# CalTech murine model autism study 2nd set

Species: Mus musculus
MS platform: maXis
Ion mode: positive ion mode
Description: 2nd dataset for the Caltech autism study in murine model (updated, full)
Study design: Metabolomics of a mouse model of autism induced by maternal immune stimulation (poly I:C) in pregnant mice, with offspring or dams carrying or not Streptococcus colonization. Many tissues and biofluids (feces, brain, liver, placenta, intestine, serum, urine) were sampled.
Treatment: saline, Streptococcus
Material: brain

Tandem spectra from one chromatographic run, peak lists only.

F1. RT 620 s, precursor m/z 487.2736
102.0545 17
117.0910 11
121.1027 15
130.0255 11
155.0030 12
203.1367 32
212.0231 17
217.1618 9
219.1745 27
224.2030 9
226.2639 9
233.0533 14
242.2495 12
256.9287 13
259.1624 12
265.1723 10
302.2873 12
310.1421 11
322.0897 10
326.2707 12
332.0839 20
336.0737 17
337.0943 10
339.1346 18
340.1165 15
440.4623 12
484.3292 13
487.2674 100

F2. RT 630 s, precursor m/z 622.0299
95.0905 4
140.9930 3
245.9492 3
269.9364 5
271.9361 4
274.9404 4
290.9236 3
298.3247 4
309.9449 3
331.9533 5
340.3531 3
349.7755 3
393.9840 3
431.5117 3
435.9673 3
455.9893 5
476.0034 3
477.9965 3
531.4592 3
540.0058 4
558.0301 3
574.3829 3
618.4694 3
618.9165 4
619.0952 3
619.3715 21
620.3671 8
622.0275 100

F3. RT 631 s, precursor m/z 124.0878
74.9392 4
83.0600 5
96.0473 5
108.9476 7
124.0894 100

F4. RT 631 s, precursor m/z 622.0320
85.0277 3
91.0538 3
99.0879 4
133.1034 3
232.9210 2
245.9343 4
269.9368 2
287.9526 3
290.0014 3
290.8506 3
290.9279 3
291.9371 3
294.9232 3
309.9586 3
336.9603 3
351.9732 3
393.9864 4
413.9815 4
473.2843 4
475.9931 4
499.6908 3
540.0048 5
558.0178 4
573.2650 3
574.3548 4
619.3685 24
620.3914 7
622.0290 100

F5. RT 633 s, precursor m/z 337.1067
150.1380 6
151.0761 8
159.0814 14
167.9269 12
174.9916 5
184.8945 15
219.0111 10
230.8638 11
270.9785 14
277.7397 10
334.9226 8
335.1816 14
337.1050 100

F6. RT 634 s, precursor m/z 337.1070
95.0100 9
95.0876 18
140.0700 13
159.1178 9
174.0096 8
209.1079 7
269.0085 7
271.1139 9
296.3505 7
308.9047 8
311.7645 8
335.2286 26
335.2934 10
337.1038 100

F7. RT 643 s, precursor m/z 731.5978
125.0013 5
184.0746 100
185.0801 6
337.2744 2
339.2923 24
340.2943 8
364.2594 2
367.3278 2
390.2824 6
392.2900 4
587.5437 3
589.5574 4
728.5633 12
729.5609 5
731.6008 16

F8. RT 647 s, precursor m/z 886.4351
123.1258 19
184.0748 21
225.9222 22
264.2691 49
265.2716 38
283.0200 27
305.9796 28
341.3080 35
539.1363 21
553.1396 17
564.1617 18
623.5063 33
624.5208 20
625.5201 82
626.5159 43
627.5279 91
628.5419 42
697.5269 26
698.5162 24
792.6780 35
832.4002 25
868.4119 100
869.4220 34
870.4432 17
882.5176 20
882.5939 20
884.5021 19
886.4431 21

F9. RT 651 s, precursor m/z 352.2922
86.1013 12
150.0651 10
184.0738 100
208.2061 15
224.1793 10
252.0502 10
256.2696 7
264.2156 6
264.2744 45
265.2793 17
282.2688 5
292.2063 13
310.0377 8
324.1569 8
343.2862 22
343.7918 18
344.2942 34
350.2849 10
350.3158 9

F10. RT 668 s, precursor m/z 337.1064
163.0125 9
166.0912 11
218.8903 9
277.2889 8
280.0979 6
291.2684 8
297.0097 9
298.2980 13
299.9961 12
308.8609 10
308.9003 8
316.0034 9
330.2850 13
335.1288 9
335.1813 11
335.2458 7
335.3073 8
337.1068 100

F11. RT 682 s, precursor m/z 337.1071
85.1015 15
87.0519 14
195.1248 16
200.9810 8
251.1186 13
310.9041 7
315.1251 9
318.0640 8
319.2455 8
335.1805 9
335.2091 6
335.2820 8
337.1028 100

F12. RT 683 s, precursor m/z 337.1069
81.0686 12
137.0563 7
170.1094 9
188.9877 7
191.0660 7
204.0729 5
235.1249 7
242.8771 8
249.1791 6
253.1416 6
294.1700 6
319.2265 7
335.0063 6
335.1818 7
335.2238 6
337.1078 100

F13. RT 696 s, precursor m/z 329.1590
149.0608 13
159.0393 14
242.8817 8
258.8746 10
262.9451 6
264.8931 7
265.8801 4
274.1334 7
279.9016 5
281.9077 5
283.1558 6
290.9099 5
290.9856 5
304.9394 8
309.2011 5
327.1772 18
329.1586 100

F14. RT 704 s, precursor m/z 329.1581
90.0637 13
95.0127 11
98.9852 7
113.0687 4
115.9656 9
133.9839 6
159.1152 10
177.1575 7
230.2016 6
242.8858 5
248.9024 7
251.9046 5
253.2156 9
262.8600 5
265.9031 10
281.9017 20
281.9663 8
283.1583 6
284.8162 6
285.9025 10
286.3310 14
289.1435 8
294.1545 8
308.8996 10
327.1838 9
327.2406 5
327.2841 8
329.1562 100

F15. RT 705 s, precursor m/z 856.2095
207.9989 12
223.0641 10
224.0658 11
225.0420 21
225.0655 9
285.0118 26
286.0116 11
287.0118 9
299.0630 24
300.0653 18
301.0615 16
305.9847 46
306.9869 12
355.0717 16
356.0715 27
357.0713 13
360.0252 12
371.1039 26
372.1033 19
373.0986 28
374.0988 11
430.0923 10
431.0890 11
446.1256 10
447.1238 12
852.2562 17
853.2441 13
856.2041 100

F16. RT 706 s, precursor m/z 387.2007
95.0458 5
136.0663 5
154.9992 5
229.0025 4
239.0799 5
257.0619 6
263.2013 4
320.9039 5
341.1913 5
370.2889 5
371.2843 5
385.1992 5
385.2501 34
385.2838 9
387.2012 100

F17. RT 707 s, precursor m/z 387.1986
147.0551 5
197.9448 7
207.0345 5
228.1198 7
272.9944 4
279.9880 8
330.3083 9
339.3337 5
341.1925 11
385.2717 30
387.1996 100

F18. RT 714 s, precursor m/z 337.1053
81.0710 11
85.0628 12
187.0853 12
205.0882 7
275.1563 9
290.9958 7
319.2253 5
335.1247 17
335.2209 18
335.2549 19
337.1099 100

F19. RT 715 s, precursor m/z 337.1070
159.9987 12
164.8769 7
256.2701 10
277.2747 9
297.8421 11
335.2185 13
337.1086 100

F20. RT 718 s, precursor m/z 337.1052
210.1349 5
241.1423 5
252.0700 6
319.3081 4
321.3148 4
322.2398 6
322.3150 4
335.1788 5
335.2137 11
335.2435 8
337.1065 100

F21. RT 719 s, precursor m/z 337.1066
80.9472 6
115.9524 6
123.0412 7
141.0247 8
149.9853 7
164.9747 6
179.1171 6
179.1418 8
211.0410 8
235.1693 7
271.1104 10
319.9882 5
324.7293 7
335.1581 7
335.1885 13
335.2294 11
337.1077 100

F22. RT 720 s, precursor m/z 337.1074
154.9594 6
185.8909 5
188.9857 8
189.0052 10
193.1842 6
236.1125 6
240.2289 7
294.9861 8
303.3222 12
311.9862 6
317.0139 8
335.1554 7
335.1880 12
335.3080 7
337.1067 100

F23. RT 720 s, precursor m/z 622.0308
87.0440 18
171.0128 5
203.1202 5
229.9263 5
230.9436 5
243.9393 13
248.9737 6
265.8133 8
289.9382 5
325.2144 6
332.9288 6
373.9336 6
385.1896 7
431.2812 5
456.0154 6
457.2806 5
513.2548 6
519.5366 6
538.0290 6
539.9999 10
573.3727 11
574.3608 6
601.0003 6
607.4016 12
619.3647 100
619.4113 28
620.3867 27
622.0302 87

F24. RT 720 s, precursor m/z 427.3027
86.0962 6
153.0211 7
163.0169 8
181.0505 7
184.0763 6
198.9212 9
205.0210 7
213.0065 7
252.8747 7
255.0300 9
259.0116 8
270.0209 10
274.0424 7
349.1937 8
357.1924 10
358.1973 8
359.1958 6
360.1907 9
367.1924 6
367.2207 8
408.7610 6
409.3143 9
411.3423 7
424.4509 7
425.2224 7
425.3214 11
425.4568 15
427.3078 100

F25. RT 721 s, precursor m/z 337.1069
100.0764 6
179.0855 10
227.8790 7
270.8698 5
289.2182 10
293.0139 6
335.1344 12
335.1915 8
335.2292 14
337.1071 100

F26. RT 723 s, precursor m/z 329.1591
117.9533 13
138.1032 8
158.9613 8
173.0681 14
227.0862 8
230.8931 10
239.8781 7
250.9446 12
254.1481 10
258.8923 13
262.0421 10
263.8201 5
263.8931 17
264.8728 11
271.9167 7
280.9137 6
281.8992 18
285.9034 12
286.3185 9
286.9061 5
286.9780 6
293.2422 8
327.1692 9
327.2513 6
329.1581 100

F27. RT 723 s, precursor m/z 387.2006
109.1040 5
130.1204 5
132.9914 3
135.1187 3
148.9944 4
228.1829 3
283.1573 9
339.3513 6
341.1833 8
342.2101 3
352.2348 2
381.0085 5
384.7071 4
385.1919 11
385.2605 28
385.3092 7
387.2032 100

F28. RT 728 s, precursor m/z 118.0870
94.9425 3
118.0866 100

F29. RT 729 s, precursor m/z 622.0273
135.0012 4
139.0733 5
144.0784 6
183.9551 4
229.1487 4
245.9368 3
247.2116 4
247.9307 4
255.9311 4
283.9532 5
316.2228 5
316.7052 3
333.0608 4
335.0647 5
455.9601 3
457.9877 4
477.9889 8
515.3083 3
521.5858 4
540.0013 7
573.3626 11
574.3990 4
618.4084 4
618.5814 9
619.3641 66
619.4901 5
620.3762 27
622.0306 100

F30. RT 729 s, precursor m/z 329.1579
90.9804 10
114.0934 10
117.9636 8
135.0078 22
158.9655 6
161.9737 12
176.9789 9
216.1264 5
217.0546 15
229.8881 7
233.0328 8
235.8957 7
236.9310 9
240.8771 12
245.8708 6
248.9026 6
263.8907 18
281.9034 13
286.9046 12
304.8470 7
310.8901 7
327.2614 14
329.1559 100

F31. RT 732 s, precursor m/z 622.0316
115.0768 6
162.9868 7
206.8199 6
236.9272 6
247.9398 7
257.1383 6
270.9776 5
285.1307 6
289.0257 5
289.9347 5
291.9117 5
301.0233 5
395.9660 8
414.0053 6
415.9696 6
455.1949 5
477.0724 6
515.3181 9
538.7951 6
573.3625 10
580.5952 5
618.4418 7
618.5425 6
618.5942 9
619.3662 83
619.4949 14
620.3655 32
622.0313 100

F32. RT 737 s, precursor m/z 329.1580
117.9609 8
158.9640 12
162.9085 24
174.9966 9
175.0287 8
216.8897 10
217.8854 8
222.8751 15
229.1413 14
253.8598 11
253.9089 8
261.8981 8
262.8965 8
263.8878 52
265.9001 15
268.1180 9
272.2032 8
280.9099 9
281.9097 18
282.7479 11
283.1630 8
286.3123 24
286.9107 11
297.1205 11
309.1971 9
316.1230 13
327.2624 10
329.1569 100

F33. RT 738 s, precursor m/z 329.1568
80.9488 7
114.0929 5
123.1122 6
158.9900 6
180.9144 8
186.9808 6
192.0777 5
193.8733 6
200.9477 4
205.8628 5
228.8921 6
231.8721 7
232.8917 5
248.0644 8
248.8610 4
253.9047 7
261.8964 5
263.8932 10
267.8838 5
280.9085 5
281.9019 15
282.9052 4
283.1526 8
286.3136 15
286.9096 10
327.2038 7
327.2482 4
329.1569 100

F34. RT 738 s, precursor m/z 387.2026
148.9421 7
149.1303 5
174.0100 3
218.8519 4
295.1850 5
311.3122 9
319.2317 3
320.9126 3
327.2144 4
339.1729 6
339.3587 3
341.1596 5
341.1937 5
342.2012 3
343.1914 4
352.7220 5
363.7140 6
379.9702 3
385.1963 4
385.2589 44
385.3061 15
387.2020 100

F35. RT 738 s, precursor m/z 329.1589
90.9770 7
98.9864 14
159.0570 7
163.9059 8
199.0750 7
212.8838 7
217.8924 9
240.2771 15
240.8782 9
242.8718 10
248.9011 6
253.9101 7
257.8916 6
258.8723 7
262.8982 12
263.0269 6
263.8885 28
279.9062 7
280.9148 7
281.8987 30
286.8983 8
301.2141 6
304.9839 7
327.0011 12
327.0547 8
327.2111 12
327.2586 7
329.1580 100

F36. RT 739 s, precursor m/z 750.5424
81.0720 8
107.0849 9
146.9838 10
184.0751 52
227.1828 8
330.2852 12
361.2732 42
362.2650 13
364.2574 8
385.2776 9
390.2800 22
484.2845 17
577.5239 12
578.5298 11
605.5538 22
606.5529 39
609.4567 11
609.5353 23
610.5375 15
613.5093 12
693.5013 9
697.4762 14
746.6049 16
747.4938 39
747.5831 14
748.4871 16
748.5231 28
750.5376 100

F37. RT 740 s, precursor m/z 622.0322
80.9461 5
87.0429 5
155.1081 5
195.9903 5
218.9788 4
219.1823 6
227.9291 5
245.9365 7
248.9196 5
265.9419 4
331.9523 7
332.1822 5
351.9639 4
391.9729 4
475.9977 7
527.3547 4
540.0157 5
573.3586 11
574.3627 8
618.2719 5
618.4650 6
618.5774 14
618.8564 6
619.3625 83
620.2664 9
620.3666 36
620.4139 6
622.0305 100

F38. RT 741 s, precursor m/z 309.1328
82.9420 5
112.0738 17
195.1427 19
269.1566 9
276.0548 8
288.1124 9
307.1664 13
309.1343 100

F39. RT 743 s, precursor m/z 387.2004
113.9885 6
116.9682 9
119.9582 6
163.0018 9
245.9703 4
282.0323 4
283.1454 5
298.1075 5
315.2765 5
339.3634 5
341.2009 9
364.3107 9
383.1921 7
385.2578 65
387.1977 100

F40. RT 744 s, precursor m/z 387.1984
82.9446 5
107.9619 5
190.9329 4
193.0338 4
219.1084 3
297.2424 2
302.1109 4
325.9765 2
326.0790 7
338.3336 3
341.1750 3
342.2022 4
342.7144 4
346.9752 3
347.0082 3
351.2073 6
364.0459 4
368.2663 3
383.0942 3
384.3444 4
385.1636 7
385.2093 8
385.2576 16
385.2911 17
387.1971 100

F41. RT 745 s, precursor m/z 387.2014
80.9475 9
82.9445 6
135.0055 10
146.9168 6
148.0043 4
167.0620 4
205.0806 7
216.9275 6
283.0913 6
284.1692 8
296.2003 6
320.1100 6
325.0605 6
339.3378 17
341.1957 16
341.2447 6
346.9880 6
350.3118 5
365.0451 8
385.1245 5
385.2232 18
385.2627 74
387.2010 100

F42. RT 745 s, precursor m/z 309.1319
80.9505 9
107.9697 4
143.0732 10
179.1788 9
221.1208 7
230.9700 10
260.0282 8
268.3010 10
280.1515 8
285.9872 13
309.1349 100

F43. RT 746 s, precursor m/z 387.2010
101.0611 4
121.1091 6
130.9708 4
133.9765 4
160.9847 4
181.1387 8
205.0037 4
231.1022 4
283.1481 3
302.8207 5
327.2921 4
332.8502 5
338.0196 2
339.3435 6
341.2047 9
341.3429 3
342.1958 9
364.8140 4
369.3174 5
384.7349 4
385.1438 3
385.2598 35
385.2873 32
385.3456 3
387.1997 100

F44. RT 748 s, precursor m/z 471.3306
135.1134 5
155.0189 5
185.0101 4
219.0058 4
240.2372 4
320.1789 5
405.9328 6
425.2972 4
427.2680 4
427.9745 4
432.8796 10
432.9796 6
451.0160 4
461.4022 3
464.3153 2
465.8752 3
467.2469 4
467.3102 3
468.2847 4
468.4420 4
468.4710 3
469.2535 10
469.4800 3
471.3284 100

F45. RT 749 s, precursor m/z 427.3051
80.9471 5
139.0774 3
146.9830 3
168.0103 2
177.9899 3
203.0246 3
207.0320 4
209.0907 4
223.8892 4
226.9566 5
231.0346 5
259.8862 5
299.0082 4
301.1302 4
343.1640 4
357.1955 5
357.9577 3
359.1836 3
378.7747 3
379.2118 4
382.7623 3
413.1632 7
415.7814 4
425.2243 9
425.3698 5
425.4134 5
425.4534 2
427.3092 100

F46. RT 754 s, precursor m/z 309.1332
80.9498 6
159.0329 6
165.0300 8
180.1256 9
256.2689 7
263.1339 12
270.2798 7
285.0287 8
306.7102 4
307.0760 8
309.1315 100

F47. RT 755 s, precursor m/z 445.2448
117.9597 3
120.9553 4
158.9691 5
184.8873 3
216.9212 4
232.0067 3
235.1258 3
241.9978 4
269.1052 3
296.1914 2
314.2034 3
341.1869 3
342.0460 3
342.7740 4
346.7871 4
378.9190 4
387.3245 3
398.2478 3
399.2343 10
401.1978 3
406.1556 3
415.7793 3
425.3353 3
443.0748 3
443.1268 3
443.2343 5
443.3358 22
445.2444 100

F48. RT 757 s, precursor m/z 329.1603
96.9210 6
104.0718 13
158.9688 8
159.9989 10
189.0472 8
195.8650 9
217.8862 12
219.8899 11
234.9028 8
235.9003 10
240.8821 16
247.8771 7
263.8957 11
263.9359 13
273.9082 6
280.8470 7
282.9084 8
283.1387 4
283.1952 11
283.2443 6
327.0451 5
327.2152 6
329.1592 100

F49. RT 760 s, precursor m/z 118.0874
116.9725 18
117.0706 9
117.9808 17
118.0875 100

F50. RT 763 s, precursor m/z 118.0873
99.9705 8
118.0859 100

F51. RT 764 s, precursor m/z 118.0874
116.9726 9
117.0682 9
117.9573 7
117.9783 34
118.0882 100
